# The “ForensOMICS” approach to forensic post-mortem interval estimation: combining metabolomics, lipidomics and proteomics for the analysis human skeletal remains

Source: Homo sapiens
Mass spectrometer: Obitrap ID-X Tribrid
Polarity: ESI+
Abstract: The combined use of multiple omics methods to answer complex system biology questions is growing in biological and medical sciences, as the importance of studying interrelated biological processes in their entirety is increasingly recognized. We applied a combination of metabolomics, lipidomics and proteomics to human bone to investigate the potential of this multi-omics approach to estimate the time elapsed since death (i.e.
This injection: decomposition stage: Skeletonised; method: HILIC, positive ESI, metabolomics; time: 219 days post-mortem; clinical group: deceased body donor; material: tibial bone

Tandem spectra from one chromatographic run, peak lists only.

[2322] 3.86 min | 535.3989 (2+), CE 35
173.4612 (100), 133.0851 (55), 615.5623 (35), 471.7930 (31), 195.0763 (29), 221.1374 (29), 499.3737 (28), 234.7800 (27), 190.0427 (26), 216.4455 (24), 241.0601 (23), 160.5757 (22), 118.8865 (18), 140.5580 (17), 104.2760 (16)

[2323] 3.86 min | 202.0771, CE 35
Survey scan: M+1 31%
202.0768 (100), 102.0908 (3), 200.1519 (3), 130.9914 (3), 79.9547 (3), 134.0615 (3), 70.0107 (3)

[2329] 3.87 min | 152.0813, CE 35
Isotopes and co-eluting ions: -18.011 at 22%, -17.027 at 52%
152.0810 (100), 94.0649 (23)

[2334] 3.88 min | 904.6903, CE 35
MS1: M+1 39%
133.0851 (100), 340.7482 (55), 567.5166 (49), 669.2216 (48), 324.1234 (46), 226.7450 (46), 344.2435 (45), 174.8684 (44), 220.9562 (43), 339.6842 (43), 112.1030 (29), 114.9926 (28)

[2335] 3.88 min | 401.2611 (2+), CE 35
173.4631 (100), 147.3563 (79), 173.4557 (65), 147.3661 (64), 332.7044 (61), 147.3472 (60), 718.2706 (60), 89.0591 (59), 178.2042 (56), 264.2673 (54), 147.3387 (46), 353.6796 (45), 250.6540 (44), 127.6426 (44), 147.3751 (42), 156.2043 (42), 133.0854 (42), 131.9794 (42), 158.2421 (41), 167.5415 (41), 173.5624 (40), 160.6456 (40), 147.3846 (39), 173.0867 (38), 147.8122 (37), 147.3290 (36), 138.9950 (35), 140.0220 (34), 127.8497 (32), 112.9297 (31), 91.8851 (28), 93.5350 (27), 99.5926 (25), 91.5396 (24), 93.2545 (24), 99.5170 (23)

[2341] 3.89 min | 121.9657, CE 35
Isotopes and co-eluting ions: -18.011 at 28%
105.0693 (100), 94.0646 (96)

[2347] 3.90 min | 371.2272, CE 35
123.1021 (100), 206.2445 (89), 71.0151 (86), 167.1210 (85)

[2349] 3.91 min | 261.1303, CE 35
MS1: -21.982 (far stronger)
59.0384 (100), 182.9643 (94), 226.9925 (94), 90.1080 (86)

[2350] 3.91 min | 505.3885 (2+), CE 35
173.4581 (100), 133.0851 (89), 177.1110 (47), 362.2211 (34), 221.1370 (33), 199.1241 (21), 822.8951 (19), 245.7007 (15), 117.0903 (15), 262.7558 (14), 346.7700 (14), 285.7211 (13), 198.3280 (12), 217.4645 (11), 145.3993 (11), 121.1345 (10), 134.8684 (10), 141.2233 (10), 111.0210 (8), 107.6298 (8), 105.1986 (7)

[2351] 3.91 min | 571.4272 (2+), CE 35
173.4594 (100), 133.0852 (66), 177.1114 (31), 366.0319 (12), 1018.6514 (11), 454.8749 (11), 314.6699 (11), 579.2118 (10), 193.0609 (10), 161.5469 (10), 269.4142 (10), 239.2821 (10), 278.5848 (9), 159.0049 (8), 158.8714 (8), 119.5370 (8), 139.6197 (7), 142.7227 (7), 111.1028 (7), 110.1685 (6)

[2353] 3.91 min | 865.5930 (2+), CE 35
147.3521 (100), 147.3604 (97), 147.3435 (87), 173.4631 (77), 1371.3164 (73), 1554.5376 (71), 1047.3561 (66), 147.3692 (64), 180.5526 (59), 658.6090 (58), 666.1534 (57), 1364.4014 (57), 1252.8374 (56), 432.0929 (55), 147.3358 (53), 848.7466 (51), 147.3776 (50), 230.3070 (50), 181.2592 (46), 210.9929 (44), 150.9583 (38)

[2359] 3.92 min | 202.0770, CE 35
202.0769 (100), 70.0458 (4), 110.1398 (4), 102.0909 (3), 63.9106 (3)

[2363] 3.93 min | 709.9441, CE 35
89.0598 (100), 133.0862 (59), 87.0440 (21), 251.2142 (17), 646.4914 (16), 664.4592 (15), 234.2426 (14), 415.3102 (14)

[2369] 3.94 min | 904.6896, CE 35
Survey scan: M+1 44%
133.0852 (100), 888.6583 (75), 262.8136 (67), 566.6448 (63), 177.1116 (60), 227.2600 (58), 591.0125 (57), 683.1321 (56), 197.9565 (54), 189.2019 (52), 158.9934 (51), 106.9651 (39)

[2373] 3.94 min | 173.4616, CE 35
51.0065 (100), 99.8563 (100), 86.8783 (98), 115.1364 (94)

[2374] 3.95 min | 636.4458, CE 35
89.0592 (100), 133.0855 (60), 87.0436 (52), 400.9001 (36), 517.8642 (36), 128.0674 (28)

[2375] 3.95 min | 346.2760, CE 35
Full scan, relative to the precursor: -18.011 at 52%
93.0361 (100), 304.2287 (91), 75.0257 (86), 117.0724 (48), 146.1612 (41), 321.2190 (39), 100.9073 (37), 273.9528 (36), 69.9035 (35), 184.2360 (35), 214.1242 (33)

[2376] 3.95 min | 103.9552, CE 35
58.0648 (100), 62.9286 (78), 81.0770 (67), 70.9112 (62), 55.0194 (60), 63.9406 (60), 73.0620 (57)

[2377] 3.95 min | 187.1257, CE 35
88.0211 (100), 119.9747 (77), 118.9668 (63), 55.0539 (39), 61.0211 (39), 141.9826 (38), 79.8921 (33), 80.0707 (32)

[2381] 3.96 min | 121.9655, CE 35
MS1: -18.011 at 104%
94.0646 (100), 93.0568 (93), 69.9060 (72), 107.0727 (67), 113.0446 (66), 65.0175 (65), 111.0057 (65)

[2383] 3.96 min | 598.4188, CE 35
89.0593 (100), 177.1118 (34), 182.1424 (30), 503.9601 (29), 340.1920 (27), 554.2966 (27), 76.0673 (25)

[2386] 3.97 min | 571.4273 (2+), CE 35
173.4567 (100), 133.0852 (99), 173.4661 (50), 177.1114 (43), 221.1373 (24), 563.4172 (22), 609.2045 (19), 405.0778 (17), 314.3709 (16), 809.3915 (16), 393.2087 (16), 364.5085 (14), 195.1559 (14), 287.9079 (14), 344.0709 (14), 173.5448 (13), 172.0971 (13), 160.1299 (12), 117.3575 (12), 115.1941 (10), 107.7482 (9), 116.4029 (9)

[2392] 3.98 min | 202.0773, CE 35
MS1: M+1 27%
202.0768 (100), 173.4633 (23), 173.4540 (5), 106.2441 (3), 84.5653 (3), 159.0907 (3), 63.7777 (3), 89.6598 (3), 175.4457 (3), 53.7771 (3), 101.4982 (3), 66.2575 (3), 90.0714 (3)

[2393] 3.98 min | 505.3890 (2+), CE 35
133.0853 (100), 177.1112 (75), 173.4565 (67), 173.4650 (61), 662.5213 (42), 312.4023 (41), 631.4616 (40), 321.9532 (39), 226.6695 (38), 554.4579 (37), 542.5554 (36), 354.0554 (35), 160.8125 (34), 495.0312 (33), 242.9260 (33), 135.3754 (28), 157.2733 (27), 145.6209 (26), 110.1775 (25), 112.7295 (22), 110.1649 (22)

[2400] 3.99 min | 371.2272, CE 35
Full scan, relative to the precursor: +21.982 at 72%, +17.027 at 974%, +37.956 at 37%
147.3592 (100), 147.3784 (59), 147.3696 (54), 147.3497 (53), 173.4576 (51), 155.6921 (38), 202.3248 (38), 79.1522 (38), 112.6179 (37), 147.3395 (35), 176.4224 (34), 95.8787 (32), 105.3314 (29)

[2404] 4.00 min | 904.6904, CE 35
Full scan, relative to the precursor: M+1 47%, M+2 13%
133.0852 (100), 373.0840 (90), 494.4968 (81), 803.7224 (76), 212.2169 (76), 432.6746 (71), 169.0784 (61), 134.1266 (56), 111.8652 (49), 107.8704 (46), 93.1240 (39)

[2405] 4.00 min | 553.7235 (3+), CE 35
173.4572 (100), 173.4663 (31), 536.4570 (24), 999.7942 (24), 355.0691 (22), 1158.8271 (20), 426.7594 (20), 782.2827 (19), 505.3535 (19), 571.9647 (18), 168.6776 (17), 209.1889 (16), 456.7380 (15)

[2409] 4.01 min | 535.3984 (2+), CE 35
173.4648 (100), 173.4550 (76), 133.0853 (55), 177.1116 (33), 740.5645 (21), 407.2500 (20), 455.3126 (20), 128.8629 (20), 358.0804 (19), 196.5685 (18), 150.2711 (17), 218.9922 (17), 308.5399 (17), 280.7720 (17), 158.7910 (16), 290.8228 (16), 142.6059 (16), 117.0903 (15), 130.6876 (13), 128.6222 (13), 135.4910 (12), 108.4223 (12), 115.9627 (11), 114.3532 (11)

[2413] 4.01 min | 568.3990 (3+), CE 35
173.4632 (100), 551.4509 (38), 173.4542 (25), 1249.0751 (15), 1690.8990 (15), 1044.4901 (13), 221.1371 (12), 177.1117 (12), 698.2159 (11), 140.2980 (11), 326.8445 (10), 141.9227 (10), 194.3536 (10), 163.5178 (9), 141.5019 (9)

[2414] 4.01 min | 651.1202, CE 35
89.0592 (100), 133.0855 (66), 177.1118 (36), 101.1044 (34), 246.2907 (33), 210.1823 (30)
